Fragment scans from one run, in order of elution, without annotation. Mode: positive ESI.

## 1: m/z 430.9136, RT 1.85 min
126.0552   123
183.1507   401
184.1532   277
211.1436   131
212.1475   199
217.1189   1000
218.1218   691
219.1228   291
229.1521   203
245.1129   220
260.1231   144
314.1705   264
315.1734   744
316.1750   227

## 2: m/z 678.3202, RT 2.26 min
185.0907   383
235.0846   600
244.1294   1000
245.0732   243
261.1252   243
304.1031   822
322.1142   741
332.1459   709
333.1470   385
389.1917   260
417.1869   568
435.1969   685
436.2010   256
678.3159   543

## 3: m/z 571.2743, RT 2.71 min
120.0814   289
187.1083   1000
201.1256   230
213.0880   252
217.1344   637
226.1193   408
244.1301   419
245.1287   521
268.0935   633
286.1028   281
331.1617   508
359.1570   168
360.1410   525
428.2148   986

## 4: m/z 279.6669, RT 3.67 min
98.0595   93
103.0542   110
120.0807   1000
121.0843   92
126.0531   77
166.0859   84
167.1150   60
169.1335   58
171.1486   443
180.1005   53
182.1169   166
183.1187   55
199.1426   147
263.1367   97

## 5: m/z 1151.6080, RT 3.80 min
155.0813   82
217.1324   93
229.1541   1000
230.1574   115
245.1279   185
302.1476   85
360.1904   375
361.1919   100
376.2194   76
507.2567   75
530.2950   692
531.2980   206
622.3206   228
623.3243   77

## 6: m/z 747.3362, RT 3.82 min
129.1018   68
130.0860   33
147.1126   92
217.1324   33
226.1540   104
229.1541   37
232.0634   58
244.1655   1000
245.1677   107
329.1150   43
357.1103   280
358.1134   57
488.2844   41
747.3358   864

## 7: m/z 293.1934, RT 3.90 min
115.0062   123
120.0799   175
153.0596   122
157.0523   168
158.0511   91
171.0701   176
175.0636   138
193.1182   92
194.0852   350
212.0953   963
230.1059   1000
231.1113   129
239.1034   107
248.1152   548

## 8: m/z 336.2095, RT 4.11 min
86.0977   103
98.0604   220
103.0557   140
120.0809   1000
121.0869   101
126.0554   120
167.1186   117
169.1345   107
171.1488   439
182.1176   124
195.1137   216
199.1436   180
217.1336   252
245.1291   86

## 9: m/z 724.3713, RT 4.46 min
86.0966   422
159.0910   353
199.0898   1000
200.0927   196
227.0845   711
229.1507   198
267.1546   219
284.1780   355
356.1274   236
441.2120   192
681.8268   487
682.3327   316
715.8549   320
724.3716   895

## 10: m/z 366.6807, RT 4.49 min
86.0062   302
86.0987   451
110.0692   374
120.0779   239
129.1027   222
130.0636   1000
143.0252   333
170.0610   264
199.0889   886
227.0832   254
266.0855   247
267.0966   224
285.1141   210
299.0805   256

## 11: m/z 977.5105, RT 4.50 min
86.0989   425
227.0888   283
227.1179   343
229.1550   490
255.1134   905
283.1078   679
356.1265   328
360.1921   294
511.2518   333
671.3276   284
713.3824   1000
713.8854   913
714.3813   771
872.4578   291

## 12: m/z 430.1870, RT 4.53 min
271.1309   222
272.1389   287
310.1480   499
338.1606   258
345.6678   386
346.1723   419
358.6734   250
359.1695   222
372.6727   215
381.1855   232
381.6837   243
394.1934   1000
394.6946   566
395.1932   253

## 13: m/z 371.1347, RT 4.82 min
86.0997   203
87.0964   229
95.0125   993
127.0298   252
146.0350   755
175.0634   229
186.0938   252
211.1433   252
230.0550   193
231.1238   698
257.0677   281
325.1255   427
327.1455   186
371.1340   1000

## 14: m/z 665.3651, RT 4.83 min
84.0788   245
86.0944   274
92.9959   198
129.1022   472
159.0952   229
199.0899   1000
227.0872   597
300.1732   193
356.1287   247
356.2653   341
473.1436   195
476.1924   214
622.8262   283
623.3245   202

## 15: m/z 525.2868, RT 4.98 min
84.9651   105
86.0993   125
168.1490   96
173.0952   90
213.0826   109
218.1473   95
228.1788   120
260.9244   90
307.0673   92
314.1691   143
375.1657   90
423.0684   95
456.0995   91
525.2881   1000

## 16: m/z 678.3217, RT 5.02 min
116.0698   292
183.1493   1000
184.1496   192
211.1465   653
229.1532   327
258.0510   223
325.1288   926
326.1343   188
326.2039   380
353.1217   664
354.1286   199
355.1341   221
450.1761   352
558.2651   183

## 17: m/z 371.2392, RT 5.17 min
84.0953   91
102.0519   116
146.0626   115
167.1224   128
183.0863   83
199.0873   114
213.0646   105
258.1700   82
273.1345   217
274.1425   94
292.9286   87
327.8588   86
329.1904   233
371.2379   1000

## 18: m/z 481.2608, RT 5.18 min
101.1075   89
110.0739   127
129.0999   114
150.9952   69
171.0729   84
172.0935   98
188.0670   98
199.0874   141
244.1287   122
254.1019   87
334.6822   80
352.1353   73
479.2547   71
481.2621   1000

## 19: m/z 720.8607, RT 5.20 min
87.1011   151
127.0523   184
129.0639   154
129.1012   328
185.0560   189
188.0716   184
205.0947   358
214.0514   248
217.0845   243
281.1307   1000
309.1290   402
331.1226   182
341.4102   154
438.1740   151

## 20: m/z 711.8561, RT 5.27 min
130.0650   77
159.0931   140
160.0949   53
214.0539   159
225.0700   92
281.1319   1000
282.1340   220
283.1282   94
300.1782   55
309.1255   514
310.1299   126
311.1255   60
438.1675   181
439.1660   79

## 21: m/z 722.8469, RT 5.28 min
130.0656   103
159.0912   185
213.0671   131
214.0526   235
215.1362   115
225.0697   126
281.1315   1000
282.1352   491
283.1288   113
309.1245   386
317.1528   102
438.1689   169
460.1557   136
722.8512   396

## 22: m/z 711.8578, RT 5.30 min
130.0657   74
159.0918   154
196.0425   62
213.0690   60
214.0532   82
225.0721   36
281.1307   1000
282.1337   193
283.1306   40
309.1245   301
310.1302   73
401.2186   34
438.1677   146
439.1700   53

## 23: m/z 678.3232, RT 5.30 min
116.0708   216
183.1494   740
211.1440   656
212.1489   151
229.1546   99
240.0412   136
258.0500   346
325.1287   1000
326.1306   283
326.2058   268
353.1222   824
354.1256   193
450.1763   144
563.2631   68

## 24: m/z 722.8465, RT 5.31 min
130.0660   273
159.0912   239
214.0542   155
214.0839   150
264.1110   142
281.1312   1000
282.1393   156
309.1254   250
357.2206   171
438.1663   239
460.1459   131
714.3488   226
715.8478   147
722.8469   229

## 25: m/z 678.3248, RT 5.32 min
116.0697   172
183.1489   656
184.1504   170
211.1450   613
212.1470   102
229.1538   263
240.0408   241
258.0515   345
325.1302   1000
326.1330   301
326.2072   273
353.1235   685
354.1255   163
450.1759   129

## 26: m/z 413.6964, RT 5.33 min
108.0608   164
110.0707   162
113.0340   201
163.0919   135
175.9894   166
183.0657   172
219.0909   135
239.1015   137
267.0741   173
273.9626   146
297.1555   131
298.2729   1000
299.2750   155
331.0298   195

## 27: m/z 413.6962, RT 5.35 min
84.9597   164
113.0323   516
129.1033   278
130.0505   156
172.0927   190
184.0973   178
201.0819   156
213.0442   156
245.1161   204
252.1899   156
280.2699   232
298.2730   1000
299.1773   176
299.2781   420

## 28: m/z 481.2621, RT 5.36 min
86.0966   78
118.0665   94
124.8949   77
130.0657   130
130.0861   125
159.0881   90
161.0961   193
162.0974   102
188.0696   360
312.1674   79
385.1656   80
408.1747   78
478.2730   85
481.2637   1000

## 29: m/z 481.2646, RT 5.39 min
87.0612   98
98.9819   107
141.0473   104
148.1145   110
188.0686   228
194.2310   104
203.1037   109
291.1654   100
296.0429   102
310.2036   98
323.0902   117
390.2379   136
411.2224   107
481.2632   1000

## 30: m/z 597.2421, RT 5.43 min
98.9859   267
155.0109   238
172.0989   118
211.1537   155
239.1752   130
271.2257   1000
272.2329   202
305.0577   117
381.4684   118
431.1578   117
474.2343   131
487.8495   117
503.2436   115
505.1986   128

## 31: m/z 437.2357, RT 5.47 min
84.0479   97
86.1021   85
129.1030   132
134.0701   91
195.1183   116
214.0114   87
242.0892   107
252.1623   83
255.2013   84
261.0533   99
273.1507   98
314.0352   88
326.2075   99
437.2350   1000

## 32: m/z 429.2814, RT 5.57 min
84.9615   52
86.0994   47
93.0707   60
105.0698   52
112.0793   48
129.1219   47
132.0818   57
133.0641   56
158.0797   65
200.0893   52
335.3037   50
339.2271   48
387.2332   141
429.2816   1000

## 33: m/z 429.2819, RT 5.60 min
84.0952   77
120.0444   82
130.0882   85
133.0631   180
134.0746   78
172.0909   108
187.0269   89
212.0949   91
255.0119   80
344.1665   82
357.9424   92
387.2291   193
387.2982   80
429.2820   1000

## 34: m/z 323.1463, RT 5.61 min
83.0684   108
84.9607   123
102.9828   121
135.1169   169
200.0697   124
210.0718   118
214.0578   121
240.1528   132
251.1270   112
260.0142   167
278.0230   220
290.0206   354
308.0300   148
323.1463   1000

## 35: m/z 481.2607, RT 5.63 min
102.9021   77
113.0008   82
117.9239   76
156.1233   75
172.0950   91
197.9833   76
250.1140   79
260.0392   81
272.8548   90
303.2098   76
305.1200   109
326.1940   82
457.5147   76
481.2609   1000

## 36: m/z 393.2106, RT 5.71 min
143.0636   147
152.9334   127
153.1006   127
156.9044   165
163.0323   133
169.0250   129
199.8731   125
232.8602   127
233.1918   236
272.0381   129
286.9951   133
322.1165   142
323.1446   135
393.2112   1000

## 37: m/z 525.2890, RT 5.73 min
136.0730   83
172.0968   211
264.1682   80
271.2281   151
310.0813   67
314.1620   79
343.0540   76
345.0155   73
360.1726   84
404.6905   71
420.0245   79
451.0203   71
463.2345   67
525.2875   1000

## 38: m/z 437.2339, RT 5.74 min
88.9503   71
172.0968   99
183.1489   73
211.1460   170
225.0642   75
228.1192   76
229.1524   79
240.0830   153
269.0595   79
307.0191   81
383.2409   84
390.8706   72
393.2440   76
437.2351   1000

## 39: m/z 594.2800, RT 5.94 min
98.9838   73
155.0118   126
198.0523   34
229.0470   41
234.9762   238
236.9791   52
268.2607   49
269.2673   39
291.0021   169
299.2582   1000
300.2612   227
301.2610   60
309.0134   95
437.1997   60

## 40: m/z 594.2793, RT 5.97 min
95.0908   25
155.0106   74
173.0215   57
216.0623   35
216.9654   25
234.9779   153
291.0005   65
299.2581   1000
300.2622   276
309.0121   77
327.0221   48
437.1870   32
515.2147   38
594.2774   33

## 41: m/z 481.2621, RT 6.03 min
93.0496   75
129.1083   104
138.1351   70
158.0866   78
162.1260   72
172.0960   158
187.1003   76
214.9213   107
226.7952   69
254.0996   139
341.0134   74
356.1377   80
434.9548   88
481.2614   1000

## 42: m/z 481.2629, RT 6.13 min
97.0298   151
110.0744   95
172.0980   215
195.0044   134
251.1948   93
254.0980   216
257.0315   145
285.2379   303
328.8921   93
344.1112   93
387.9557   115
436.8972   93
464.9384   103
481.2613   1000

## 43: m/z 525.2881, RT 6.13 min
115.0619   69
164.9285   56
172.0977   52
189.0932   53
211.1460   88
223.1208   52
255.1516   53
266.1295   110
271.9296   59
280.1449   69
292.1124   56
295.1337   61
502.2581   57
525.2889   1000

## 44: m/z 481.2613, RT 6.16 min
83.0503   84
87.0556   98
145.0531   79
148.0103   86
165.0547   90
172.0971   200
185.1233   82
219.1362   127
254.0967   107
279.0625   83
281.1403   106
281.8654   80
399.0234   80
481.2613   1000

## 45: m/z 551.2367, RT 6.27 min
98.9829   117
136.9978   79
140.0715   61
155.0117   112
159.1380   76
173.0213   67
214.0591   110
234.9758   337
243.2320   66
291.0014   99
299.2571   1000
300.2614   201
301.2673   65
309.0124   91

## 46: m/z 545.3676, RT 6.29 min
77.0385   51
97.0651   37
173.1006   39
181.0407   40
245.1015   37
251.0564   45
316.1870   44
319.1776   44
335.1471   42
353.1636   68
469.2088   40
503.3234   52
537.4690   46
545.3654   1000

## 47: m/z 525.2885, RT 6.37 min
172.0952   53
205.9893   52
217.1283   55
236.2350   70
254.1366   84
266.2885   52
307.0085   69
309.1403   55
311.1707   52
323.1535   63
329.1699   61
331.2105   56
412.1098   55
525.2868   1000

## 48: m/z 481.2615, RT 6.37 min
103.0575   61
125.0215   71
149.1371   111
156.9441   59
172.0957   135
266.0648   59
291.1994   58
302.0170   78
311.2268   57
326.0649   69
381.1422   63
387.1772   58
479.2384   61
481.2606   1000

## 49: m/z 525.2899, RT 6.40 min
115.0898   91
135.0039   91
173.0979   89
173.1426   104
199.0170   87
231.0226   87
248.8818   85
249.1045   125
293.1737   108
313.2524   87
315.1741   95
331.2833   127
367.9249   87
525.2875   1000

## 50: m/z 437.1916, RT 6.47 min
86.0994   193
135.0615   180
142.0856   183
172.1061   278
189.1616   188
208.0972   204
229.1521   177
244.9180   183
275.2076   257
353.1226   204
359.1876   291
379.1952   204
409.1772   180
437.1934   1000

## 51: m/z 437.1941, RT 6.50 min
107.0869   520
172.1056   376
177.0590   480
184.0702   370
184.1554   381
197.1340   364
212.0848   537
240.1445   364
258.0078   399
271.0716   399
302.2968   416
319.2167   387
357.1645   370
437.1887   1000

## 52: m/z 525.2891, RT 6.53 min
129.1446   67
172.0978   103
217.1123   86
228.9395   72
246.0829   69
254.1000   117
273.1703   69
311.9531   68
315.0539   74
317.1177   69
334.6964   67
388.0069   67
450.5474   67
525.2876   1000

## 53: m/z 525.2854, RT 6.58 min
110.9791   78
116.0746   82
151.0730   71
172.0964   127
191.0716   70
235.1310   68
242.0887   68
254.0995   72
298.0602   68
340.0885   80
347.1707   87
416.7545   72
459.2206   72
525.2884   1000

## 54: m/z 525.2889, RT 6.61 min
97.1042   68
129.1016   69
147.0158   68
158.0792   68
172.0943   108
240.0783   83
305.0271   71
306.0479   70
311.1842   65
314.1682   90
359.1960   70
404.4983   68
467.2087   66
525.2865   1000

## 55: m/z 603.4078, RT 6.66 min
130.0883   78
172.0936   68
186.1158   73
197.1340   71
277.0707   69
326.2013   64
356.0535   68
436.1458   66
443.1311   82
473.7279   68
484.1421   83
533.2837   65
561.3619   112
603.4033   1000

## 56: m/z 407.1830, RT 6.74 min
91.0509   108
135.0037   105
173.1005   103
190.1223   180
205.9549   127
244.1221   108
251.1444   167
261.1043   106
278.0772   108
293.1324   145
296.1497   484
341.1565   120
357.1981   111
407.1838   1000

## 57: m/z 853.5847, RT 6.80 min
211.0699   81
211.0902   75
263.1869   77
385.1421   74
401.0157   98
420.8640   86
447.0984   88
483.0798   74
503.1721   76
506.6829   126
506.7187   77
590.5201   79
689.2111   81
853.5836   1000

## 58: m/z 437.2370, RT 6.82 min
97.0709   76
107.9760   81
126.0571   81
141.0684   94
149.1297   80
163.0485   84
172.0976   88
220.8344   84
297.1827   84
308.1168   78
310.1404   83
326.1994   77
386.6842   77
437.2353   1000

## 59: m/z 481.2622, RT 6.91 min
118.9731   90
149.0181   82
173.1083   82
191.0196   89
231.2126   88
257.1047   89
268.0883   103
295.1220   89
297.1003   77
373.2202   78
407.8510   93
439.0477   78
479.2364   122
481.2617   1000

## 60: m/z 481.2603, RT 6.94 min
159.0771   76
172.0962   172
194.0204   77
224.0987   86
252.1440   77
254.1019   110
261.0755   73
277.1583   77
301.3021   74
320.1939   104
362.8935   85
458.1483   80
479.2596   88
481.2614   1000

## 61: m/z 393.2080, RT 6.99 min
105.0301   141
115.0851   145
131.0897   121
149.0275   168
149.0955   121
158.8972   116
159.9990   118
205.1651   116
211.0926   106
285.1317   114
304.6682   134
306.0681   106
310.1014   118
393.2111   1000

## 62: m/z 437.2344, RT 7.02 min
69.0366   80
158.0805   78
171.1107   76
175.7941   79
177.0482   103
179.0268   77
197.0222   81
213.0206   76
238.0204   78
247.1376   80
332.2204   78
345.1959   88
371.2029   76
437.2333   1000

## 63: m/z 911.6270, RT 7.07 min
90.9770   50
107.9657   58
142.0524   53
145.0676   71
163.0004   71
313.0213   53
327.2216   55
331.9599   55
444.9238   55
465.0714   61
486.8005   52
597.7344   50
852.3109   51
911.6265   1000

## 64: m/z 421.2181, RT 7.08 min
91.0548   144
149.0206   136
153.1017   146
161.0219   127
187.0270   144
192.1010   127
220.9350   130
229.8938   174
306.1348   155
332.0649   132
337.2577   132
363.1545   253
385.2473   159
421.2219   1000

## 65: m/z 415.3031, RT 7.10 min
91.0567   87
110.0994   86
144.0781   76
150.9999   82
159.1206   88
168.1208   78
233.0845   89
253.0850   91
291.1315   83
301.1401   132
327.1770   77
356.2159   135
359.1733   135
415.3025   1000

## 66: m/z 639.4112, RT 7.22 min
174.0725   100
221.1215   97
231.1134   97
234.9398   108
271.0458   91
271.1473   91
277.2597   104
365.1367   95
371.1608   131
412.9340   92
490.1445   104
567.2449   93
570.3264   100
639.4075   1000

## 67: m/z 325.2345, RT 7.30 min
87.0464   663
95.0875   684
109.1047   811
149.0261   684
149.0570   769
159.0354   674
165.1608   632
170.9705   663
172.1004   1000
180.8722   705
180.9792   737
220.0466   737
254.9707   684
267.2138   642

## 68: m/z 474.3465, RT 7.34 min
87.0456   120
104.9957   133
117.0901   137
153.1301   122
163.9052   128
198.0869   126
234.1389   124
240.0782   124
244.0043   133
301.0403   117
301.1506   120
314.8211   126
472.5762   126
474.3479   1000

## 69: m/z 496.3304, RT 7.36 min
165.0141   105
172.0965   91
198.1317   135
207.9740   106
271.1568   120
276.1569   124
322.1700   135
388.9864   89
409.3061   102
437.2342   100
447.2948   141
459.8224   96
480.2507   93
496.3294   1000

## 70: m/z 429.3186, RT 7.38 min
149.0279   51
172.8104   54
173.1320   68
236.1201   48
245.0767   55
254.0416   52
261.1174   50
285.1678   48
311.2948   193
339.2612   57
351.1568   49
355.1948   65
387.2071   55
429.3170   1000

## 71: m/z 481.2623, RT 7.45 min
87.0484   82
118.9712   72
212.1169   84
235.1653   77
246.9883   71
253.0701   71
254.1006   100
342.8849   72
343.2214   100
345.2423   108
387.0564   71
421.2551   85
461.4283   104
481.2634   1000

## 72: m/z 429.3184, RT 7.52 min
108.0898   41
134.0748   38
186.1150   41
191.1107   41
200.9989   48
217.0612   43
273.1936   45
311.2946   166
312.2948   93
352.2495   51
367.2848   42
371.1647   51
427.3379   59
429.3187   1000

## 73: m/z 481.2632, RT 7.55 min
57.8943   50
156.9891   50
158.0804   86
172.0947   113
212.0880   62
219.0896   53
276.1321   46
285.8683   56
297.2292   65
299.1157   43
327.1250   43
358.2590   43
395.2414   45
481.2627   1000

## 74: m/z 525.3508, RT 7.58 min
116.9999   30
151.0490   31
289.1377   32
297.2375   37
313.2082   29
314.2029   37
327.2381   48
343.2198   33
389.2497   92
390.2778   37
441.4303   30
447.3021   39
495.7628   29
525.3501   1000

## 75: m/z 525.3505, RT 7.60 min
87.0540   34
156.9494   36
172.0954   83
176.9641   33
217.0116   36
251.1702   49
331.2055   34
339.7270   39
343.2281   40
389.2495   41
439.8490   36
447.2931   58
523.6701   36
525.3503   1000

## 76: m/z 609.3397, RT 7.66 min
87.0454   113
96.0942   103
164.1140   90
209.0821   103
224.8823   93
252.8881   93
254.1811   111
291.2285   323
291.2587   98
301.1449   101
319.2560   117
376.2477   185
473.1225   90
609.3376   1000

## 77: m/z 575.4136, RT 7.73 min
87.0447   50
95.0838   63
102.0552   60
102.9084   50
121.0683   54
135.0017   61
223.1629   75
262.0792   62
275.8383   54
308.1490   57
310.9573   52
333.2439   77
404.1959   157
575.4147   1000

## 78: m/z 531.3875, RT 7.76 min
105.0856   54
146.8619   56
166.1296   59
173.9284   54
182.8994   54
228.2367   59
254.1011   75
311.2590   56
327.2307   81
343.2265   57
369.1848   63
385.1753   54
392.4016   54
531.3875   1000

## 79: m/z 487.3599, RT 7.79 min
135.0872   53
163.1099   54
172.0987   140
217.0116   50
245.0678   60
268.1639   49
311.2927   46
312.7722   48
315.8982   46
321.2342   46
345.2412   48
349.2714   46
378.9651   49
487.3618   1000

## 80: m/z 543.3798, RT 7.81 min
117.0931   177
175.1353   264
184.8885   186
233.1772   221
273.1648   223
313.2048   234
371.2396   201
389.2501   745
390.2516   286
445.2706   210
447.2917   1000
448.3011   358
487.3304   249
505.3342   662

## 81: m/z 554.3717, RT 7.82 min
117.0921   35
172.0976   34
234.1440   25
254.1006   27
262.1482   51
290.1374   38
308.1475   35
310.0465   26
331.2184   31
357.2063   36
447.2948   49
544.4913   25
552.3586   33
554.3722   1000

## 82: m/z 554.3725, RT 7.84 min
151.0392   30
153.0565   20
176.1531   20
254.1065   22
308.1451   28
308.1872   20
313.2007   39
331.2131   28
389.2489   48
447.2948   54
505.3362   25
506.3504   27
552.4344   21
554.3727   1000

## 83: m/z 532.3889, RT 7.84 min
87.0458   434
99.0809   238
157.1202   451
164.9351   199
172.0954   349
184.8874   340
187.1306   241
217.0788   202
242.1451   211
271.1145   223
271.2258   235
277.2133   211
337.8571   205
532.3942   1000

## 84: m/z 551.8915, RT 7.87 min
87.0484   295
151.0393   307
155.0067   319
172.0970   331
313.1956   307
331.2075   701
371.2353   339
389.2448   1000
390.2543   339
447.2990   386
481.2512   339
488.3137   323
505.3396   434
545.1239   323

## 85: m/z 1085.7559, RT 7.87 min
117.0967   109
129.0657   106
148.9578   92
212.0852   106
220.0588   97
295.1002   97
525.7145   101
650.8165   121
691.8500   102
762.4174   104
793.9510   99
796.5015   117
997.8330   109
1085.7534   1000

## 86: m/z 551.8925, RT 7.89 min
84.0462   469
107.9701   481
117.0911   673
155.0154   407
159.1485   432
188.1586   432
270.0552   420
301.1351   525
308.1453   401
357.1614   444
447.2956   1000
505.3307   432
505.3676   599
546.9215   438

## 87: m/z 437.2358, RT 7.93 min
137.0977   87
153.0689   99
170.1219   86
184.8903   123
185.9632   99
188.0236   87
188.0710   92
306.1563   92
318.2414   89
367.0565   96
377.2797   109
417.3244   92
435.2245   146
437.2361   1000

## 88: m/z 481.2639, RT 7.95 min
137.1280   87
140.0696   84
142.1238   90
145.0966   74
149.0719   77
209.1341   80
218.1346   77
273.1675   88
299.0781   95
353.9904   77
361.0413   77
434.9850   76
476.5755   76
481.2628   1000

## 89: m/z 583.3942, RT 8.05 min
112.0733   29
141.9817   27
172.0304   31
184.8872   31
185.1321   27
233.1732   39
313.1593   30
389.2502   37
414.8068   28
451.9293   28
505.3348   38
530.8640   28
562.4929   30
583.3910   1000

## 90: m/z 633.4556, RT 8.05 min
133.0968   41
158.0846   41
184.8873   66
186.8916   39
203.0702   36
263.1037   35
296.8651   35
309.2179   36
326.1519   36
327.2405   35
353.2668   42
402.9736   42
544.9202   50
633.4573   1000

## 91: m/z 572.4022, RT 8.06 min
117.0912   217
313.2029   505
331.2117   282
340.2155   338
371.2462   239
389.2508   667
390.2530   333
447.2924   948
448.2968   262
503.1225   202
505.3364   499
563.3721   301
569.3190   1000
570.3162   716

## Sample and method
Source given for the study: environmental samples
Instrument: maXis
Preparation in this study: C18 reversed-phase UHPLC on a Bruker maXis Impact, positive polarity LC-MS/MS.
Sample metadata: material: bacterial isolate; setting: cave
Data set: Cave Bacteria Metabolic Profiling
